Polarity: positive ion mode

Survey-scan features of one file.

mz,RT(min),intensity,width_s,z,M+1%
307.095,5.12,9.7e1,4,-,-
625.158,5.12,7.2e2,3,1,24
741.183,5.13,4.9e2,3,1,37
595.154,5.14,1.0e2,5,-,-
317.019,5.15,9.4e1,5,-,-
771.190,5.16,6.1e2,5,1,45
801.199,5.16,3.3e2,3,1,43
771.195,5.17,6.8e2,6,1,40
639.174,5.18,1.3e2,4,-,-
353.076,5.24,6.1e2,7,1,22
859.166,5.26,1.1e3,3,1,41
493.098,5.30,4.5e3,2,-,-
985.233,5.30,1.9e3,3,1,48
494.116,5.30,1.8e3,4,-,-
495.130,5.30,4.3e2,5,-,-
492.114,5.30,1.6e2,4,-,-
331.073,5.30,1.3e2,4,1,19
1038.140,5.30,1.3e2,4,1,85
829.162,5.30,1.2e2,5,1,47
588.068,5.31,9.1e1,4,-,-
214.174,5.32,2.6e2,4,-,-
463.110,5.33,4.7e2,3,1,25
845.185,5.34,1.1e2,4,-,-
659.179,5.47,1.1e2,3,1,32
744.190,5.50,1.4e2,4,-,-
831.205,5.50,6.2e2,4,1,39
493.117,5.52,8.3e2,4,1,27
745.183,5.52,1.5e2,4,1,38
331.072,5.52,9.3e1,5,-,-
689.186,5.54,1.1e3,4,1,34
719.199,5.54,1.0e3,3,1,37
515.138,5.54,3.4e2,4,1,30
754.235,5.54,1.9e2,3,-,-
801.202,5.57,1.1e2,3,-,-
599.288,5.67,9.7e1,5,-,-
801.199,5.67,6.7e2,4,1,40
803.217,5.67,1.3e2,4,-,-
771.225,5.67,1.1e2,4,1,51
567.160,5.71,1.4e2,4,1,43
689.187,5.72,1.1e3,4,1,35
773.238,5.72,1.3e2,3,-,-
771.186,5.74,1.4e2,3,-,-
411.024,5.79,8.9e2,4,1,22
331.072,5.79,1.7e2,4,-,-
579.117,5.80,2.1e2,5,1,30
557.150,5.83,3.6e2,4,1,42
211.125,6.01,9.2e1,4,-,-
699.174,6.05,1.7e2,4,1,38
659.181,6.07,1.4e2,4,-,-
689.192,6.13,3.4e2,6,-,-
689.186,6.14,3.1e2,8,-,-
557.148,6.23,1.1e2,6,1,35
689.185,6.28,1.4e2,4,1,38
399.191,6.32,1.1e2,3,1,21
430.117,6.33,9.5e1,4,-,-
761.207,6.40,1.8e3,5,1,38
796.244,6.40,4.5e2,4,1,43
801.197,6.40,4.0e2,4,1,43
557.147,6.41,8.6e2,4,1,30
873.155,6.41,1.3e2,3,-,-
547.274,6.41,9.5e1,3,-,-
419.089,6.47,9.8e1,5,-,-
549.289,6.63,1.0e2,5,-,-
599.287,6.98,1.4e2,6,-,-
331.068,7.07,1.0e3,7,1,23
527.139,7.10,5.2e2,6,1,33
351.201,7.15,9.5e2,6,-,-
710.349,7.15,7.1e2,4,-,-
276.198,7.15,2.4e2,6,1,18
713.356,7.15,2.1e2,5,-,-
712.359,7.15,1.5e2,4,-,-
385.144,7.15,9.6e1,6,-,-
275.188,7.15,9.1e2,5,-,-
293.201,7.15,6.2e2,6,1,23
195.131,7.15,3.1e2,6,-,-
364.123,7.15,2.5e2,6,1,32
352.212,7.15,2.3e2,6,-,-
679.421,7.15,1.6e2,5,-,-
149.127,7.15,1.1e2,4,-,-
266.053,7.15,1.0e2,6,-,-
383.140,7.16,1.2e2,6,-,-
149.129,7.16,1.2e2,6,-,-
527.141,7.29,3.0e2,6,1,32
158.957,7.32,1.6e2,317,-,-
165.123,7.50,1.1e2,5,-,-
714.382,7.57,7.3e2,6,-,-
177.124,7.57,1.2e2,7,-,-
387.159,7.57,1.1e2,7,1,21
353.217,7.58,1.0e3,7,1,24
714.378,7.58,7.6e2,6,1,72
277.208,7.58,4.5e2,6,-,-
195.131,7.58,4.5e2,7,1,19
717.391,7.58,2.9e2,4,1,35
683.451,7.58,2.0e2,4,1,42
149.127,7.58,1.5e2,6,-,-
296.223,7.58,1.5e2,5,-,-
213.141,7.58,1.5e2,4,-,-
507.357,7.58,1.3e2,3,1,29
366.138,7.58,1.3e2,6,-,-
278.215,7.58,1.0e2,6,-,-
295.216,7.59,6.8e2,6,-,-
307.079,7.59,1.4e2,8,1,26
385.157,7.60,1.2e2,7,1,35
598.301,7.66,2.4e2,4,-,-
599.305,7.66,1.6e2,3,1,42
161.125,7.68,5.1e2,8,1,19
269.077,7.68,1.7e2,7,1,17
237.139,7.68,1.4e2,7,-,-
180.142,7.68,1.4e2,6,-,-
179.133,7.69,6.6e2,6,-,-
482.218,7.69,6.3e2,5,1,48
197.149,7.69,2.6e2,7,-,-
238.059,7.69,1.8e2,6,-,-
485.230,7.69,1.2e2,5,1,29
197.147,7.70,2.6e2,6,-,-
279.083,7.70,1.7e2,8,-,-
271.078,7.71,1.3e2,7,-,-
279.088,7.74,1.3e2,4,-,-
602.338,7.90,1.2e2,7,1,30
257.219,7.91,1.3e2,7,-,-
549.289,7.92,6.4e2,7,1,34
607.290,7.92,2.0e2,7,1,36
301.244,7.93,1.9e2,7,1,21
531.285,7.93,1.2e2,6,1,34
568.304,7.93,1.0e2,8,-,-
550.293,7.94,2.1e2,8,-,-
638.222,7.94,1.7e2,8,1,65
105.067,9.06,1.9e2,13,-,-
121.062,9.06,1.3e2,12,-,-
388.173,9.07,3.5e2,13,1,22
795.310,9.07,1.8e2,12,-,-
387.165,9.07,1.2e3,14,-,-
404.196,9.07,2.3e2,11,1,30
466.211,9.07,1.3e2,10,-,-
790.357,9.07,1.3e2,11,1,49
418.211,9.08,2.6e2,16,1,28
432.227,9.08,1.9e2,16,-,-
409.150,9.09,4.6e2,14,1,26
267.116,9.09,9.7e1,13,1,21
410.160,9.12,1.0e2,4,-,-
337.226,10.20,1.5e2,16,1,28
346.282,10.23,9.1e1,6,1,20
700.339,10.25,1.1e2,9,1,29
497.299,10.25,9.8e1,19,-,-
730.259,10.25,9.8e1,7,-,-
353.257,10.26,2.3e2,6,1,28
381.252,10.36,1.6e2,16,-,-
694.377,10.45,1.5e2,33,-,-
520.270,10.45,1.3e2,7,-,-
353.259,10.46,3.3e2,21,1,28
699.335,10.47,3.7e2,26,1,35
730.266,10.49,1.3e2,27,1,54
476.262,10.58,3.3e2,19,1,30
518.306,10.62,1.1e3,11,1,30
278.213,10.93,1.1e2,14,-,-
158.957,10.93,9.9e1,22,-,-
277.207,10.98,4.3e2,18,-,-
334.235,11.09,9.4e1,3,-,-
505.243,11.13,1.1e2,20,1,30
527.221,11.15,1.2e2,18,-,-
333.232,11.18,3.6e2,20,-,-
522.335,11.19,9.7e1,4,-,-
479.280,11.26,1.3e2,4,-,-
353.257,11.32,1.4e2,6,-,-
579.265,11.37,1.4e2,21,-,-
522.284,11.37,3.1e2,15,-,-
112.013,11.39,9.2e1,131,-,-
478.277,11.42,8.5e2,18,1,29
542.306,11.44,1.0e2,16,-,-
520.320,11.47,1.8e3,31,-,-
487.231,11.48,2.0e2,19,-,-
469.220,11.49,1.1e2,19,-,-
521.326,11.50,5.5e2,31,-,-
537.287,11.53,3.7e2,16,1,34
353.258,11.54,2.6e2,10,-,-
335.250,11.56,2.5e2,21,1,26
353.260,11.62,2.1e2,8,1,36
353.257,11.69,2.2e2,5,-,-
337.262,11.71,9.4e1,7,-,-
279.223,11.75,1.9e2,7,1,32
279.226,11.79,1.7e2,2,-,-
445.300,11.99,2.6e2,12,-,-
484.370,11.99,1.3e2,13,1,30
440.345,12.00,1.6e2,14,1,27
489.320,12.00,1.2e2,6,-,-
313.228,12.01,2.0e2,8,1,23
379.294,12.02,1.5e2,13,-,-
401.275,12.02,4.2e2,14,1,26
357.250,12.02,4.0e2,13,1,24
335.262,12.02,3.1e2,14,-,-
454.281,12.08,3.7e2,13,-,-
313.225,12.11,1.7e2,6,-,-
498.346,12.12,1.1e2,4,-,-
415.287,12.13,1.1e2,21,-,-
496.322,12.15,1.2e3,13,1,29
371.268,12.20,1.2e2,15,-,-
371.265,12.21,1.1e2,16,-,-
522.339,12.22,2.8e2,12,1,28
522.340,12.49,2.7e2,12,-,-
473.331,12.68,1.1e2,20,-,-
429.307,12.76,1.3e2,20,1,35
385.282,12.85,1.1e2,18,-,-
337.265,13.02,1.3e2,11,-,-
337.267,13.20,2.0e2,9,1,24
337.265,13.29,2.0e2,16,-,-
312.252,13.61,1.3e2,9,-,-
447.237,13.68,1.7e2,18,1,26
465.247,13.71,2.1e2,18,-,-
312.253,13.74,1.4e2,18,-,-
539.177,13.83,1.4e2,30,1,28
505.239,13.84,3.1e2,30,1,26
311.247,13.86,5.8e2,29,-,-
447.240,13.86,1.7e2,10,-,-
139.984,14.00,9.0e1,50,-,-
335.142,14.15,1.8e2,7,1,30
279.222,14.16,4.3e2,6,1,18
531.386,14.22,1.2e2,9,-,-
733.428,14.26,1.4e2,9,-,-
505.235,14.54,1.7e2,4,-,-
256.253,14.62,3.4e2,5,-,-
637.286,14.67,5.7e2,5,1,42
637.282,14.68,5.8e2,4,1,42
659.266,14.68,2.8e2,4,1,33
654.313,14.68,1.4e2,4,-,-
660.265,14.69,9.8e1,4,-,-
311.250,14.71,1.0e2,34,-,-
447.237,14.72,3.0e2,32,-,-
465.247,14.75,3.2e2,36,-,-
282.269,14.88,4.1e2,5,1,22
539.172,14.93,9.8e1,4,-,-
539.177,14.98,1.1e2,26,-,-
337.159,15.01,1.4e2,4,-,-
140.992,15.09,9.2e1,15,-,-
313.264,15.13,1.4e2,23,-,-
113.012,15.14,9.8e1,40,-,-
112.012,15.15,4.3e2,54,-,-
505.238,15.18,4.4e2,50,1,31
141.978,15.18,1.1e2,26,-,-
111.012,15.19,8.3e2,60,-,-
139.984,15.19,2.0e2,46,-,-
111.518,15.19,1.6e2,50,-,-
184.980,15.19,1.5e2,65,-,-
507.253,15.20,3.0e2,43,1,26
541.184,15.20,9.1e1,6,-,-
100.505,15.22,2.2e2,47,-,-
527.221,15.23,9.4e1,23,-,-
182.957,15.28,1.0e2,16,-,-
593.256,15.33,5.1e2,4,1,42
143.956,15.33,1.3e2,49,-,-
141.976,15.33,1.0e2,5,-,-
522.489,15.38,9.5e1,42,-,-
313.263,15.42,1.2e2,18,-,-
576.528,15.42,1.0e2,20,-,-
334.300,15.43,1.4e2,4,1,26
524.502,15.48,1.1e2,18,-,-
536.500,15.49,1.0e2,44,-,-
578.549,15.52,1.2e2,15,-,-
594.583,15.52,9.3e1,7,-,-
566.547,15.53,1.1e2,22,-,-
534.485,15.54,9.4e1,23,-,-
580.559,15.58,1.0e2,14,-,-
540.533,15.60,1.1e2,19,-,-
407.320,15.62,1.1e2,4,-,-
522.487,15.64,9.2e1,27,-,-
580.559,15.65,1.1e2,4,-,-
406.316,15.69,4.3e2,10,1,31
592.561,15.69,1.3e2,16,-,-
620.588,15.69,1.1e2,7,-,-
384.332,15.69,1.0e2,5,-,-
338.331,15.69,3.0e2,10,1,24
582.574,15.71,9.2e1,19,-,-
139.984,15.73,1.3e2,19,-,-
538.518,15.75,1.2e2,36,-,-
568.561,15.75,1.1e2,10,-,-
554.546,15.76,1.2e2,32,-,-
588.533,15.77,9.6e1,10,-,-
590.548,15.78,1.2e2,33,1,47
536.500,15.79,1.1e2,79,-,-
395.207,15.80,1.5e2,4,1,26
562.513,15.80,1.2e2,28,-,-
566.546,15.81,1.4e2,16,-,-
524.500,15.83,1.1e2,22,-,-
620.594,15.83,1.0e2,10,-,-
550.516,15.84,1.3e2,53,-,-
548.496,15.84,9.3e1,7,-,-
507.253,15.85,1.8e2,7,1,28
552.532,15.85,1.5e2,71,-,-
564.530,15.86,1.5e2,32,-,-
590.549,15.87,1.2e2,8,-,-
562.520,15.87,1.0e2,4,-,-
578.546,15.88,1.5e2,27,-,-
594.582,15.89,1.3e2,4,-,-
618.578,15.89,1.0e2,27,-,-
548.502,15.89,1.0e2,49,-,-
610.597,15.91,9.2e1,6,-,-
568.562,15.91,1.3e2,11,-,-
406.317,15.91,1.3e2,13,-,-
634.608,15.93,1.1e2,13,-,-
566.547,15.95,1.5e2,8,-,-
554.540,15.95,1.2e2,5,-,-
540.531,15.97,9.3e1,23,-,-
284.281,15.97,9.3e2,4,-,-
285.289,15.97,2.5e2,4,-,-
538.517,15.97,1.3e2,34,-,-
507.256,15.97,1.2e2,12,-,-
592.563,15.99,1.5e2,11,-,-
590.543,15.99,1.2e2,8,-,-
632.589,16.01,1.0e2,14,-,-
620.589,16.02,1.3e2,23,-,-
250.169,16.02,1.9e2,3,-,-
602.540,16.02,9.7e1,11,-,-
574.515,16.02,9.1e1,25,-,-
310.275,16.04,2.2e3,3,-,-
311.299,16.04,1.2e3,4,1,16
293.275,16.04,2.4e2,5,-,-
310.723,16.04,1.7e2,4,-,-
367.276,16.04,1.1e2,4,-,-
310.801,16.04,1.0e2,3,-,-
332.286,16.04,9.6e1,5,-,-
566.545,16.05,1.5e2,6,-,-
619.590,16.05,1.4e2,4,-,-
620.595,16.05,1.3e2,7,-,-
634.612,16.05,1.2e2,7,-,-
222.141,16.06,1.6e2,4,-,-
618.572,16.06,1.2e2,39,-,-
604.561,16.08,1.3e2,48,-,-
576.530,16.08,1.2e2,73,1,58
590.545,16.09,1.3e2,8,-,-
624.617,16.09,9.1e1,10,-,-
596.587,16.11,1.0e2,46,-,-
616.562,16.11,9.2e1,25,-,-
588.530,16.12,9.2e1,23,-,-
578.550,16.13,1.4e2,9,-,-
636.623,16.13,1.1e2,11,-,-
580.561,16.13,1.5e2,56,-,-
594.575,16.13,1.4e2,23,-,-
568.558,16.13,1.2e2,35,-,-
636.616,16.13,9.8e1,11,-,-
524.500,16.13,9.4e1,18,-,-
566.545,16.14,1.6e2,44,-,-
608.591,16.14,1.2e2,58,-,-
606.575,16.16,1.5e2,58,-,-
590.548,16.17,1.1e2,5,-,-
610.599,16.19,9.6e1,12,-,-
336.307,16.19,1.4e3,3,-,-
319.289,16.19,4.5e2,4,1,24
290.200,16.19,1.9e2,4,-,-
250.172,16.19,9.7e1,3,-,-
337.319,16.20,4.2e2,4,-,-
632.589,16.20,1.1e2,20,1,54
582.570,16.21,1.1e2,17,-,-
226.945,16.23,1.2e2,20,-,-
540.527,16.23,9.5e1,4,-,-
650.633,16.24,9.8e1,58,-,-
634.606,16.27,1.1e2,16,-,-
648.624,16.27,9.5e1,15,1,56
568.565,16.28,1.0e2,5,-,-
226.947,16.29,1.1e2,4,-,-
562.518,16.29,1.0e2,10,-,-
592.560,16.30,1.4e2,29,1,52
554.546,16.30,1.0e2,31,-,-
620.584,16.34,1.1e2,6,-,-
636.618,16.34,1.0e2,22,-,-
564.528,16.35,1.3e2,15,-,-
604.562,16.35,1.3e2,9,1,50
590.544,16.35,1.1e2,21,-,-
620.591,16.38,1.1e2,6,-,-
578.544,16.41,1.3e2,17,-,-
524.499,16.41,9.9e1,20,1,37
648.619,16.42,9.7e1,8,-,-
643.271,16.43,1.2e2,2,-,-
622.604,16.46,1.1e2,62,-,-
562.516,16.48,9.2e1,10,-,-
606.580,16.49,1.3e2,4,-,-
550.518,16.53,9.4e1,17,1,58
324.316,16.54,2.5e2,4,1,24
101.067,16.55,1.8e2,72,-,-
594.575,16.57,1.4e2,19,-,-
622.597,16.59,1.0e2,5,-,-
582.570,16.60,1.0e2,19,1,47
632.589,16.62,1.1e2,33,-,-
594.572,16.62,1.2e2,6,-,-
564.533,16.62,1.0e2,2,-,-
413.247,16.68,1.6e3,3,-,-
414.257,16.68,4.8e2,4,1,22
391.272,16.68,4.0e2,3,1,28
803.517,16.68,2.9e2,3,1,42
149.018,16.68,1.2e2,4,-,-
393.285,16.70,5.3e2,4,-,-
580.561,16.71,1.3e2,18,-,-
550.510,16.73,9.8e1,5,-,-
596.591,16.73,9.3e1,10,-,-
622.596,16.73,9.7e1,5,1,58
648.623,16.76,1.1e2,5,-,-
568.558,16.76,1.1e2,11,-,-
606.579,16.79,1.2e2,7,-,-
596.582,16.79,1.1e2,6,-,-
578.543,16.79,1.1e2,22,-,-
610.599,16.85,9.2e1,6,-,-
618.579,16.87,1.1e2,5,-,-
